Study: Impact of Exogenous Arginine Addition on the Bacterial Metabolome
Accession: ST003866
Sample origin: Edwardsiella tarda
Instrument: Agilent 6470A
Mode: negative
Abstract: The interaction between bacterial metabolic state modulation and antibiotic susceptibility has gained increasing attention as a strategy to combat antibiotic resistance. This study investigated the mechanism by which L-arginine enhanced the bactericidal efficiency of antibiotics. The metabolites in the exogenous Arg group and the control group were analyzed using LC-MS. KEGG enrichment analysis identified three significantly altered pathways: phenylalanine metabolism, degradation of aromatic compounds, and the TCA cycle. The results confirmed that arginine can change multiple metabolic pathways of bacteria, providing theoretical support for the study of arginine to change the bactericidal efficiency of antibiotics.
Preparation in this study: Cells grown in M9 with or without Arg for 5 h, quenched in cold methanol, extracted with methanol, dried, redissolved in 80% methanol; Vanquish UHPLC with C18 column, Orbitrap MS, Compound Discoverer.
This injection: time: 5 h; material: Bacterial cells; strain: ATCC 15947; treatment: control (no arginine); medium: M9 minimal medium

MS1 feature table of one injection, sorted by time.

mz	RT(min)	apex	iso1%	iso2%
908.5045	9.31	2.6e6	-	-
534.2699	9.31	1.4e6	-	-
102.9306	9.31	8.7e5	-	-
326.1869	9.31	7.6e5	-	-
469.2556	9.31	4.4e6	29	-
534.3194	9.31	1.2e6	-	-
141.0180	9.31	5.0e5	-	-
117.9272	9.32	4.7e6	-	-
453.2980	9.32	2.3e6	-	-
939.5474	9.32	2.0e6	49	-
583.3512	9.32	1.4e6	-	-
564.3301	9.32	1.0e6	-	-
114.5559	9.32	6.4e5	-	-
421.1643	9.33	2.7e6	-	-
119.5731	9.33	2.1e6	-	-
819.4849	9.33	1.2e6	-	-
595.2878	9.33	1.1e6	-	-
649.2756	9.33	1.0e6	-	-
105.3144	9.33	1.0e6	-	-
119.5757	9.33	9.5e5	-	-
1339.8081	9.33	8.5e5	86	-
130.9149	9.33	7.7e5	-	-
900.5377	9.34	4.6e6	58	18
817.4640	9.34	2.1e6	54	-
851.5304	9.34	1.7e6	-	-
113.3228	9.34	1.5e6	-	-
480.2714	9.34	1.3e6	-	-
1327.8069	9.34	1.1e6	-	-
420.6674	9.34	1.1e6	-	-
115.8958	9.34	7.2e5	-	-
119.8241	9.34	6.1e5	-	-
100.6190	9.34	4.9e5	-	-
113.3202	9.35	3.5e6	-	-
453.3111	9.35	3.2e6	-	-
253.2231	9.35	2.3e6	-	-
927.5473	9.35	2.0e6	54	-
848.5051	9.35	1.4e6	-	-
537.2543	9.35	1.4e6	-	-
462.2617	9.35	1.3e6	-	-
130.9276	9.35	9.9e5	-	-
224.7625	9.35	9.9e5	-	-
510.2374	9.35	9.5e5	-	-
109.2056	9.35	7.0e5	-	-
105.8121	9.35	5.2e5	-	-
896.5053	9.36	4.5e6	44	18
640.3457	9.36	4.1e6	36	-
455.1667	9.36	3.3e6	-	-
449.4179	9.36	3.3e6	-	-
522.1622	9.36	3.1e6	-	-
475.2911	9.36	2.5e6	-	-
109.0868	9.36	2.1e6	-	-
494.2879	9.36	1.8e6	-	-
656.2402	9.36	1.8e6	-	-
526.3132	9.36	1.1e6	-	-
105.5631	9.36	1.1e6	-	-
253.2902	9.36	1.1e6	-	-
478.4899	9.36	1.1e6	-	-
724.2273	9.36	9.9e5	-	-
105.8100	9.36	9.1e5	-	-
964.4928	9.36	7.9e5	-	-
113.5708	9.36	7.4e5	-	-
1012.5738	9.36	5.1e5	-	-
109.2189	9.36	4.9e5	-	-
167.0102	9.36	4.0e6	-	-
588.2534	9.36	3.5e6	31	-
506.2141	9.36	1.9e6	-	-
130.9705	9.36	8.7e5	-	-
1328.8083	9.36	6.6e5	-	-
113.0729	9.37	4.9e6	-	-
419.6552	9.37	1.4e6	-	-
564.2921	9.37	1.1e6	-	-
115.9422	9.37	8.1e5	-	-
464.2977	9.38	2.7e6	-	-
453.2987	9.38	2.6e6	-	-
116.9505	9.38	6.5e5	-	-
464.1025	9.38	1.7e6	-	-
253.1456	9.38	8.5e5	-	-
115.8969	9.38	7.4e5	-	-
130.9159	9.38	5.8e5	-	-
493.2552	9.40	1.3e6	-	-
374.2897	9.40	9.2e5	-	-
253.2926	9.40	9.1e5	-	-
619.3005	9.40	8.2e5	-	-
485.2644	9.40	7.5e5	-	-
510.2838	9.40	6.9e5	-	-
465.4672	9.40	6.2e5	-	-
253.2016	9.40	5.1e5	-	-
865.4627	9.40	4.2e6	35	11
1011.5701	9.40	1.0e6	-	-
105.4352	9.40	9.9e5	-	-
761.1730	9.40	9.2e5	-	-
456.2446	9.40	8.4e5	-	-
122.3056	9.40	8.3e5	-	-
420.6617	9.40	8.1e5	-	-
420.9162	9.40	7.9e5	-	-
575.1684	9.40	6.6e5	-	-
479.1947	9.41	1.6e6	-	-
505.2789	9.41	1.6e6	-	-
693.1858	9.41	1.5e6	-	-
421.8022	9.41	1.3e6	-	-
540.3288	9.41	7.4e5	-	-
381.2036	9.41	7.1e5	-	-
463.2073	9.41	3.0e6	-	-
933.4481	9.41	8.9e5	63	-
668.2404	9.41	8.8e5	-	-
113.9875	9.42	1.2e6	-	-
113.0064	9.42	6.1e5	-	-
482.9571	9.42	5.8e5	-	-
421.1737	9.43	4.5e6	20	-
626.2013	9.43	1.4e6	-	-
551.1939	9.43	9.5e5	-	-
121.0281	9.43	8.6e5	-	-
128.9582	9.43	7.8e5	-	-
610.3356	9.43	6.7e5	-	-
423.8331	9.44	4.8e6	-	-
516.9165	9.44	1.1e6	-	-
619.1815	9.44	8.5e5	-	-
421.5492	9.44	6.5e5	-	-
489.4267	9.44	5.0e5	-	-
421.3074	9.45	3.5e6	-	-
421.1567	9.45	1.9e6	-	-
484.9523	9.45	7.0e5	-	-
505.7803	9.45	8.1e5	-	-
495.3643	9.45	7.0e5	-	-
612.3307	9.46	1.1e6	33	-
453.1997	9.46	9.3e5	-	-
544.2672	9.46	9.0e5	48	-
480.2717	9.46	5.9e5	-	-
114.0034	9.46	5.9e5	-	-
1012.5728	9.46	5.5e5	-	-
198.9306	9.47	2.1e6	-	-
518.9136	9.47	1.1e6	-	-
112.9617	9.47	6.9e5	-	-
390.2128	9.47	6.4e5	-	-
393.2035	9.47	5.6e5	-	-
421.4034	9.48	4.7e6	21	-
421.3840	9.48	3.1e6	-	-
507.2705	9.48	1.4e6	31	-
496.2330	9.48	6.7e5	-	-
117.9272	9.49	4.2e6	-	-
917.5172	9.49	1.1e6	56	-
490.2925	9.49	7.9e5	-	-
464.4696	9.49	6.8e5	-	-
389.2093	9.50	2.4e6	-	-
491.9957	9.50	1.4e6	-	-
498.5839	9.50	1.4e6	-	-
477.2232	9.50	8.0e5	-	-
271.2273	9.50	7.5e5	-	-
112.9625	9.50	6.4e5	-	-
939.4986	9.50	5.5e5	-	-
144.9905	9.50	5.1e5	-	-
295.1884	9.51	3.9e6	14	-
578.3091	9.51	1.2e6	-	-
534.2838	9.52	2.2e6	27	-
631.2474	9.52	2.0e6	-	-
550.2781	9.52	1.4e6	39	-
767.2220	9.52	5.5e5	-	-
632.3198	9.52	5.5e5	-	-
495.0717	9.53	3.9e6	27	-
241.2166	9.53	1.8e6	17	-
124.0689	9.53	1.7e6	-	-
496.3104	9.53	1.6e6	-	-
676.2866	9.53	1.4e6	27	-
464.3080	9.53	1.2e6	-	-
124.0719	9.53	6.0e5	-	-
900.5385	9.54	2.4e6	47	18
943.5800	9.54	5.6e5	68	-
119.5776	9.54	5.5e5	-	-
119.5735	9.55	4.2e6	-	-
123.8212	9.55	3.3e6	-	-
495.4841	9.55	2.9e6	29	-
614.2687	9.55	2.6e6	34	-
479.3164	9.55	2.1e6	-	-
119.5762	9.55	1.9e6	-	-
478.4944	9.55	1.8e6	33	-
974.5753	9.55	1.7e6	50	-
957.5959	9.55	1.4e6	66	-
682.2563	9.55	1.4e6	32	-
578.2187	9.55	1.4e6	44	-
119.8241	9.55	9.8e5	-	-
481.4372	9.55	8.0e5	-	-
112.9869	9.55	5.7e5	-	-
421.2634	9.56	3.9e6	-	-
495.3399	9.56	1.4e6	-	-
699.2358	9.56	8.2e5	-	-
130.9469	9.56	5.3e5	-	-
495.3080	9.57	3.1e6	-	-
115.8971	9.57	7.0e5	-	-
165.0397	9.57	6.5e5	-	-
224.7625	9.57	4.8e5	-	-
489.2770	9.58	5.6e5	-	-
152.9946	9.59	3.8e6	-	-
647.2158	9.59	1.2e6	35	-
552.8753	9.59	7.2e5	-	-
421.0649	9.59	7.1e5	-	-
550.8786	9.59	5.7e5	-	-
583.2873	9.60	8.4e5	-	-
554.8720	9.60	6.6e5	-	-
239.0590	9.60	6.2e5	-	-
242.9428	9.63	3.3e6	-	-
